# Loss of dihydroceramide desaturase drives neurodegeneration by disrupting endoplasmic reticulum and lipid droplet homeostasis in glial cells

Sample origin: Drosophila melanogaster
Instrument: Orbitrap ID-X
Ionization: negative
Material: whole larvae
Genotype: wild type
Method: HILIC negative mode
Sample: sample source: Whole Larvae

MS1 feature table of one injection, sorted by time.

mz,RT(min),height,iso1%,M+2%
202.069,6.80,1.9e5,-,-
173.488,6.80,1.2e5,-,-
202.091,6.80,7.4e4,-,-
921.296,6.80,2.0e4,-,-
949.196,6.80,2.0e4,-,-
108.020,6.80,1.3e4,-,-
93.009,6.80,2.0e5,-,-
815.711,6.80,7.2e4,-,-
164.072,6.80,3.3e4,-,-
341.061,6.80,1.9e4,-,-
903.274,6.81,1.7e5,43,-
726.232,6.81,7.0e4,-,-
457.121,6.81,3.5e4,-,-
107.050,6.81,1.5e4,-,-
76.026,6.82,3.9e4,-,-
76.027,6.82,2.4e4,-,-
173.489,6.82,1.2e5,-,-
71.014,6.82,1.2e5,-,-
202.058,6.82,1.1e5,-,-
341.082,6.82,2.9e4,-,-
130.041,6.82,2.5e4,-,-
378.088,6.82,2.5e4,-,-
87.009,6.82,2.4e4,-,-
93.009,6.83,1.9e5,-,-
201.071,6.83,6.8e4,-,-
386.119,6.83,3.2e4,-,-
202.067,6.84,1.6e5,-,-
885.286,6.84,1.4e5,62,-
75.916,6.84,8.6e4,-,-
201.993,6.84,6.9e4,-,-
179.056,6.84,5.7e4,-,-
116.072,6.84,4.5e4,-,-
121.030,6.84,1.7e4,-,-
89.024,6.85,1.5e5,-,-
387.114,6.85,1.1e5,22,-
85.278,6.85,6.4e4,-,-
134.061,6.85,2.3e4,-,-
76.026,6.85,2.2e4,-,-
743.248,6.85,1.3e5,40,-
85.277,6.85,6.3e4,-,-
